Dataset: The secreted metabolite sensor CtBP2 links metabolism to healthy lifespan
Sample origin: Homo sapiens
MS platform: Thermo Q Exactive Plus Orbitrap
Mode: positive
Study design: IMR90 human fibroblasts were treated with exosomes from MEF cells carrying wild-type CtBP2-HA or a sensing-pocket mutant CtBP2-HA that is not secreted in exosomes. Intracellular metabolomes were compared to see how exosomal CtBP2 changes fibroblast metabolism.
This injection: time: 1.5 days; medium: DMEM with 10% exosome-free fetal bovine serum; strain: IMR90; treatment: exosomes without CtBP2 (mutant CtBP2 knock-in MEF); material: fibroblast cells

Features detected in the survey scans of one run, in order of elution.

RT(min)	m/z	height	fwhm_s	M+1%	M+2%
7.18	157.086	1.2e4	6	-	-
7.19	164.566	1.5e4	3	-	-
7.20	322.155	4.5e4	3	29	-
7.20	189.123	2.2e4	3	-	-
7.21	176.091	1.9e4	4	-	-
7.21	77.023	1.6e4	43	-	-
7.22	320.167	6.7e4	3	27	-
7.22	161.092	7.5e4	3	5	-
7.22	316.136	3.7e4	4	28	-
7.22	301.186	2.1e4	3	46	-
7.23	102.091	3.0e4	4	-	-
7.23	439.329	2.3e4	4	30	38
7.23	328.164	2.0e4	4	51	-
7.23	219.112	1.7e4	3	-	-
7.24	132.958	1.2e5	2	-	-
7.24	203.177	8.5e4	3	10	-
7.24	191.048	8.3e4	3	6	-
7.24	102.091	3.5e4	3	-	-
7.24	208.824	2.9e4	3	-	-
7.24	195.847	2.8e4	3	-	-
7.24	104.963	2.4e4	2	-	-
7.24	85.064	2.3e4	3	-	-
7.24	62.060	2.3e4	3	-	-
7.24	164.948	1.8e4	4	-	-
7.24	162.968	1.7e4	4	-	-
7.24	118.942	1.6e4	4	-	-
7.24	148.973	1.6e4	3	-	-
7.24	191.972	1.4e4	4	-	-
7.24	90.948	1.4e4	3	-	-
7.25	319.258	6.6e4	4	18	-
7.25	205.118	3.3e4	3	-	-
7.25	119.019	1.7e4	2	-	-
7.25	111.011	1.6e4	43	-	-
7.25	163.976	1.3e4	5	-	-
7.26	195.846	2.1e4	4	-	-
7.26	208.826	2.0e4	3	-	-
7.27	196.097	2.1e4	3	-	-
7.28	329.162	2.5e4	4	39	-
7.28	203.186	1.3e4	2	-	-
7.29	76.039	6.4e4	5	-	-
7.29	329.642	3.4e4	3	24	-
7.29	137.029	2.7e4	2	-	-
7.29	104.107	2.5e4	3	-	-
7.29	147.113	1.8e4	5	-	-
7.29	204.123	1.5e4	13	-	-
7.29	162.112	1.4e4	6	-	-
7.29	175.119	1.2e4	5	-	-
7.29	182.995	1.2e4	12	-	-
7.30	309.165	3.0e4	3	15	-
7.32	69.113	4.5e4	17	-	-
7.32	337.142	4.1e4	3	36	-
7.32	330.134	2.5e4	3	-	-
7.32	667.086	1.4e4	17	-	-
7.33	631.363	1.6e4	4	78	-
7.33	644.010	1.5e4	18	-	-
7.34	167.013	3.1e4	15	-	-
7.34	631.614	1.8e4	4	-	-
7.35	301.623	1.0e5	3	24	-
7.35	187.107	7.9e4	3	8	6
7.36	194.102	7.5e4	3	8	-
7.36	175.108	4.2e4	3	8	-
7.36	181.987	3.6e4	34	-	-
7.36	189.087	1.4e4	3	-	-
7.36	315.676	1.2e4	3	25	-
7.37	190.082	6.3e4	3	6	-
7.37	157.086	1.4e4	32	-	-
7.38	228.098	6.2e4	3	13	-
7.38	112.050	2.4e4	3	-	-
7.38	455.188	1.6e4	2	-	-
7.40	132.077	1.2e5	4	-	-
7.41	289.212	6.8e4	3	12	-
7.41	216.196	1.8e4	3	-	-
7.41	179.048	1.7e4	3	-	-
7.41	673.276	1.6e4	4	33	-
7.41	356.665	1.5e4	3	31	-
7.41	323.181	4.5e4	3	29	-
7.41	146.068	2.5e4	3	-	-
7.41	292.127	1.5e4	3	-	-
7.41	660.988	1.3e4	11	-	-
7.42	168.979	4.4e4	19	-	-
7.42	136.953	1.5e4	28	-	-
7.43	175.108	1.1e5	2	15	-
7.43	659.261	1.3e4	3	26	-
7.44	255.097	3.4e4	4	12	-
7.44	213.123	3.0e4	12	-	-
7.44	440.564	2.0e4	3	53	-
7.45	186.112	1.5e4	3	-	-
7.45	141.091	1.3e4	5	-	-
7.46	229.191	8.1e4	3	12	-
7.46	190.082	7.4e4	3	6	-
7.46	203.139	3.8e4	3	9	-
7.46	229.154	2.1e4	4	-	-
7.47	337.171	2.3e4	3	10	-
7.47	246.079	1.3e4	4	10	-
7.47	215.128	2.0e4	44	-	-
7.47	354.152	1.5e4	3	42	-
7.48	332.692	3.3e4	3	35	-
7.48	205.064	1.5e4	3	-	-
7.49	351.200	2.7e4	3	34	-
7.50	244.202	6.5e4	3	13	-
